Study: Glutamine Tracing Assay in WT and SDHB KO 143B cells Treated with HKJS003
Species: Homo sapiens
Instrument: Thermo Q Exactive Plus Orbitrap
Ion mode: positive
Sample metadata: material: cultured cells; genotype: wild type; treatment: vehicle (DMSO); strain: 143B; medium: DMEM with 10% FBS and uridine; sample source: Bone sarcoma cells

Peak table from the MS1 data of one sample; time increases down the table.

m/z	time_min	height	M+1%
243.074	10.43	5.3e4	-
151.112	10.43	3.7e4	-
183.975	10.45	1.3e5	-
336.140	10.45	1.3e5	-
291.082	10.45	1.1e5	-
236.957	10.45	6.4e4	-
313.064	10.45	4.7e4	-
761.220	10.48	4.9e4	-
290.146	10.48	4.8e4	-
166.046	10.48	4.7e4	-
335.090	10.50	6.8e4	-
198.017	10.52	5.3e4	-
95.050	10.52	4.4e4	-
142.142	10.52	3.6e4	-
203.007	10.55	3.1e5	-
164.930	10.55	1.5e5	-
142.098	10.55	5.8e4	-
99.045	10.55	4.4e4	-
120.056	10.55	4.0e4	-
152.100	10.55	3.6e4	-
142.948	10.57	4.1e5	-
262.907	10.57	1.4e5	-
484.277	10.57	1.2e5	-
330.073	10.57	8.7e4	-
223.118	10.57	4.9e4	-
152.036	10.57	4.2e4	-
220.926	10.60	1.1e5	-
300.892	10.60	8.7e4	-
168.077	10.60	7.8e4	-
158.922	10.60	5.6e4	-
106.066	10.60	4.0e4	-
218.984	10.62	1.2e5	-
128.954	10.62	9.7e4	-
201.973	10.62	8.4e4	-
122.007	10.62	5.9e4	-
281.939	10.62	5.6e4	-
196.133	10.62	5.4e4	-
173.137	10.62	5.3e4	-
391.284	10.62	4.4e4	-
238.038	10.64	8.2e4	-
137.059	10.64	4.9e4	-
118.091	10.64	4.7e4	-
155.082	10.64	4.0e4	-
244.033	10.64	3.9e4	-
204.087	10.67	5.0e4	-
272.222	10.67	4.8e4	-
163.123	10.67	4.3e4	-
222.149	10.67	4.2e4	-
158.081	10.67	4.0e4	-
225.149	10.67	3.9e4	-
155.129	10.69	4.1e5	-
188.176	10.69	8.3e4	-
100.040	10.69	4.6e4	-
188.111	10.69	4.5e4	-
167.082	10.69	4.1e4	-
108.058	10.72	1.0e5	-
144.066	10.72	5.4e4	-
70.049	10.72	5.2e4	-
205.155	10.74	1.2e5	-
152.118	10.74	6.1e4	-
152.100	10.74	4.5e4	-
127.076	10.74	3.6e4	-
220.133	10.74	3.5e4	-
267.195	10.74	3.4e4	-
675.094	10.76	1.8e5	-
277.103	10.76	1.3e5	-
641.156	10.76	9.8e4	-
635.142	10.76	8.3e4	-
259.092	10.76	6.6e4	-
111.081	10.76	5.9e4	-
636.141	10.76	5.8e4	-
134.097	10.76	5.6e4	-
140.144	10.76	5.5e4	-
149.060	10.76	4.8e4	-
166.046	10.76	4.8e4	-
157.086	10.76	4.3e4	-
148.076	10.76	4.0e4	-
624.191	10.79	3.2e5	38
74.095	10.79	2.1e5	-
623.194	10.79	1.9e5	-
676.092	10.79	1.8e5	52
130.154	10.79	1.7e5	-
617.168	10.79	1.5e5	-
622.185	10.79	1.5e5	-
671.076	10.79	9.7e4	-
681.108	10.79	7.4e4	-
679.109	10.79	7.3e4	-
680.110	10.79	7.2e4	-
262.051	10.79	6.4e4	-
178.086	10.79	5.6e4	-
125.096	10.79	5.2e4	-
74.103	10.79	5.1e4	-
669.079	10.81	1.2e5	-
670.078	10.81	1.2e5	-
640.159	10.81	1.1e5	-
674.097	10.81	1.1e5	-
193.123	10.81	5.5e4	-
122.060	10.81	5.2e4	-
74.118	10.81	4.3e4	-
98.080	10.81	3.7e4	-
116.053	10.81	3.6e4	-
206.152	10.84	2.0e5	29
616.169	10.84	1.4e5	-
245.077	10.84	9.4e4	-
82.014	10.84	5.7e4	-
133.101	10.84	3.8e4	-
263.088	10.86	1.9e5	-
258.110	10.86	6.3e4	-
118.091	10.86	5.6e4	-
250.069	10.86	4.8e4	-
151.035	10.89	2.7e5	-
271.054	10.89	1.1e5	-
183.965	10.89	7.6e4	-
254.082	10.89	6.1e4	-
99.100	10.89	4.7e4	-
165.139	10.89	3.9e4	-
108.058	10.91	9.3e4	-
202.997	10.91	7.2e4	-
126.078	10.91	5.9e4	-
150.103	10.91	4.8e4	-
239.164	10.91	4.7e4	-
547.972	10.93	2.6e5	29
506.943	10.93	1.3e5	-
166.015	10.93	1.3e5	-
189.091	10.93	7.1e4	-
244.024	10.93	6.2e4	-
530.034	10.96	2.7e5	16
506.960	10.96	1.7e5	-
259.021	10.96	1.1e5	-
98.985	10.96	7.9e4	-
552.002	10.96	7.1e4	-
131.082	10.96	6.0e4	-
157.086	10.96	4.9e4	-
148.087	10.96	4.4e4	-
177.128	10.96	4.3e4	-
74.077	10.96	3.9e4	-
180.150	10.96	3.8e4	-
71.069	10.96	3.7e4	-
142.939	10.98	9.7e4	-
119.086	10.98	9.2e4	-
523.973	10.98	8.9e4	-
528.942	10.98	5.7e4	-
299.014	10.98	5.2e4	-
166.134	10.98	5.0e4	-
444.032	10.98	4.2e4	-
222.116	11.01	7.1e4	-
289.981	11.01	6.4e4	-
214.099	11.01	5.6e4	-
293.994	11.01	5.2e4	-
99.045	11.01	4.0e4	-
301.070	11.03	8.3e4	-
260.044	11.03	6.5e4	-
117.111	11.03	6.5e4	-
438.379	11.03	5.0e4	-
109.065	11.03	4.9e4	-
149.060	11.03	4.5e4	-
526.432	11.03	4.1e4	-
279.102	11.03	3.6e4	-
331.007	11.05	1.0e5	-
335.021	11.05	8.9e4	-
241.012	11.05	5.7e4	-
84.056	11.05	5.3e4	-
105.070	11.05	5.2e4	-
220.133	11.05	4.8e4	-
236.957	11.05	4.0e4	-
180.067	11.05	3.9e4	-
236.998	11.08	6.8e4	-
114.105	11.08	6.1e4	-
97.040	11.08	5.7e4	-
256.030	11.10	6.6e4	-
166.046	11.10	4.8e4	-
297.057	11.13	8.5e4	-
198.149	11.13	4.6e4	-
127.076	11.13	4.2e4	-
178.086	11.13	4.2e4	-
116.053	11.13	3.8e4	-
362.985	11.15	2.3e5	-
341.004	11.15	7.7e4	-
272.186	11.15	5.2e4	-
164.128	11.15	5.2e4	-
761.221	11.15	4.6e4	-
240.144	11.15	3.7e4	-
322.993	11.17	1.2e5	-
386.061	11.17	9.7e4	-
167.082	11.17	5.8e4	-
157.080	11.17	5.4e4	-
215.158	11.17	5.1e4	-
133.100	11.17	5.1e4	-
300.984	11.17	4.9e4	-
103.006	11.17	3.8e4	-
160.153	11.17	3.6e4	-
137.082	11.17	3.5e4	-
148.076	11.20	4.2e4	-
130.155	11.22	1.5e5	-
384.967	11.22	1.5e5	-
483.992	11.22	1.2e5	-
208.133	11.22	5.7e4	-
394.353	11.22	4.4e4	-
484.990	11.25	2.5e5	-
140.144	11.25	5.1e4	-
239.164	11.25	4.5e4	-
400.970	11.25	4.3e4	-
237.149	11.25	3.7e4	-
130.168	11.27	5.8e4	-
74.089	11.29	5.3e4	-
165.102	11.29	5.0e4	-
253.216	11.29	3.9e4	-
406.949	11.29	3.8e4	-
149.082	11.29	3.8e4	-
164.070	11.29	3.5e4	-
214.180	11.29	3.4e4	-
170.093	11.32	5.9e4	-
150.027	11.32	4.3e4	-
165.139	11.32	4.0e4	-
246.170	11.32	3.9e4	-
138.066	11.34	5.9e4	-
345.080	11.37	6.4e4	-
225.149	11.37	4.0e4	-
108.058	11.39	1.1e5	-
177.087	11.39	9.3e4	-
145.142	11.39	6.3e4	-
138.055	11.39	5.3e4	-
100.040	11.39	5.0e4	-
150.103	11.39	4.5e4	-
253.180	11.39	4.0e4	-
231.008	11.41	4.6e4	-
196.170	11.41	4.4e4	-
259.191	11.41	4.4e4	-
222.149	11.41	4.4e4	-
99.100	11.41	4.4e4	-
84.064	11.41	4.4e4	-
279.102	11.41	3.7e4	-
377.052	11.44	2.4e5	-
155.079	11.44	3.9e4	-
198.149	11.44	3.7e4	-
134.095	11.46	4.8e4	-
191.129	11.46	4.7e4	-
141.066	11.46	4.6e4	-
139.112	11.46	4.5e4	-
482.406	11.46	4.3e4	-
133.101	11.46	4.1e4	-
130.155	11.49	1.6e5	-
122.085	11.49	5.8e4	-
400.032	11.49	4.4e4	-
116.144	11.49	3.6e4	-
314.269	11.51	6.4e4	-
70.049	11.51	3.7e4	-
170.097	11.53	7.5e4	-
227.128	11.53	6.3e4	-
127.076	11.53	4.7e4	-
394.017	11.56	1.4e5	-
424.102	11.56	7.2e4	-
300.984	11.56	4.5e4	-
154.134	11.56	4.5e4	-
222.112	11.58	5.7e4	-
346.077	11.58	4.8e4	-
379.048	11.58	4.7e4	-
122.060	11.58	4.1e4	-
148.087	11.58	3.6e4	-
340.063	11.61	1.2e5	-
374.031	11.61	8.1e4	-
409.024	11.61	8.0e4	-
228.171	11.61	6.5e4	-
162.091	11.61	4.7e4	-
373.032	11.63	8.1e4	-
139.050	11.63	5.7e4	-
135.117	11.63	5.3e4	-
375.045	11.63	5.0e4	-
110.055	11.63	4.1e4	-
165.139	11.63	4.1e4	-
185.129	11.65	1.8e5	-
114.105	11.65	5.3e4	-
117.111	11.65	4.2e4	-
378.049	11.68	1.9e5	-
399.034	11.68	5.9e4	-
87.094	11.68	5.3e4	-
225.149	11.68	4.8e4	-
283.227	11.68	4.2e4	-
133.076	11.68	3.9e4	-
132.081	11.70	4.4e4	-
116.053	11.73	3.6e4	-
130.154	11.75	1.7e5	-
404.008	11.75	1.3e5	-
391.284	11.75	4.5e4	-
130.149	11.75	3.9e4	-
108.058	11.78	9.0e4	-
130.166	11.78	7.3e4	-
188.111	11.78	3.8e4	-
216.123	11.78	3.6e4	-
119.086	11.80	7.9e4	-
410.021	11.80	5.7e4	-
215.158	11.80	4.8e4	-
145.170	11.80	4.4e4	-
127.112	11.80	4.0e4	-
357.250	11.82	1.0e5	-
70.049	11.82	4.2e4	-
205.005	11.82	3.7e4	-
165.050	11.82	3.4e4	-
581.043	11.85	6.3e4	-
71.069	11.85	3.8e4	-
405.010	11.87	2.7e5	-
598.069	11.87	2.2e5	-
626.100	11.87	2.0e5	-
603.025	11.87	1.2e5	-
394.353	11.87	5.1e4	-
155.082	11.87	4.5e4	-
113.104	11.87	4.1e4	-
246.170	11.87	3.7e4	-
108.058	11.90	9.3e4	-
422.036	11.90	8.0e4	-
625.006	11.90	7.6e4	-
83.050	11.90	3.3e4	-
133.100	11.92	6.3e4	-
127.123	11.92	5.8e4	-
201.973	11.94	9.8e4	-
523.998	11.94	9.3e4	-
198.149	11.94	5.1e4	-
115.964	11.94	4.9e4	-
186.124	11.94	4.4e4	-
279.102	11.94	3.8e4	-
169.086	11.94	3.8e4	-
236.957	11.97	6.1e4	-
253.180	11.97	4.7e4	-
150.103	11.97	4.4e4	-
262.907	11.99	7.6e4	-
524.996	11.99	5.5e4	-
167.093	11.99	4.4e4	-
180.067	11.99	4.3e4	-
117.139	11.99	4.2e4	-
163.098	11.99	4.0e4	-
131.086	12.02	1.5e5	-
158.081	12.02	5.3e4	-
186.944	12.02	4.3e4	-
377.229	12.02	4.0e4	-
170.154	12.04	6.4e4	-
280.984	12.04	4.6e4	-
205.017	12.04	4.6e4	-
103.006	12.04	3.8e4	-
87.094	12.04	3.4e4	-
130.154	12.06	1.6e5	-
243.158	12.06	7.4e4	-
120.973	12.06	5.0e4	-
217.951	12.06	4.5e4	-
119.086	12.11	9.3e4	-
200.128	12.11	6.2e4	-
114.105	12.11	6.2e4	-
94.046	12.11	5.9e4	-
137.984	12.11	5.7e4	-
185.154	12.11	5.1e4	-
117.066	12.11	4.9e4	-
128.954	12.14	3.2e5	-
74.103	12.14	7.4e4	-
182.154	12.14	6.3e4	-
180.904	12.14	6.0e4	-
169.978	12.14	5.2e4	-
272.186	12.14	4.5e4	-
115.076	12.14	3.9e4	-
130.175	12.14	3.7e4	-
80.027	12.14	3.6e4	-
151.035	12.16	3.7e5	-
142.948	12.16	3.4e5	-
761.221	12.16	6.5e4	-
75.103	12.16	6.0e4	-
222.112	12.16	5.3e4	-
160.153	12.16	5.2e4	-
141.066	12.16	5.0e4	-
106.087	12.16	4.7e4	-
240.144	12.16	3.9e4	-
99.081	12.16	3.8e4	-
267.232	12.16	3.6e4	-
130.155	12.18	1.6e5	-
193.144	12.18	4.9e4	-
99.045	12.18	4.5e4	-
487.214	12.21	8.3e4	-
223.955	12.21	6.0e4	-
144.066	12.21	5.0e4	-
99.100	12.21	4.5e4	-
229.236	12.21	3.6e4	-
215.158	12.23	5.4e4	-
138.055	12.23	5.1e4	-
139.112	12.23	5.1e4	-
325.161	12.23	4.3e4	-
482.405	12.23	4.0e4	-
159.100	12.26	5.8e4	-
150.027	12.26	4.8e4	-
134.071	12.26	3.8e4	-
160.076	12.28	1.6e5	-
355.155	12.28	1.3e5	-
141.114	12.28	1.0e5	-
133.099	12.28	7.9e4	-
236.165	12.28	5.9e4	-
74.077	12.28	4.8e4	-
103.006	12.28	4.5e4	-
179.107	12.28	4.2e4	-
177.128	12.28	4.0e4	-
130.155	12.30	1.3e5	-
140.143	12.30	6.2e4	-
165.102	12.30	5.6e4	-
227.128	12.30	4.1e4	-
151.035	12.33	3.3e5	-
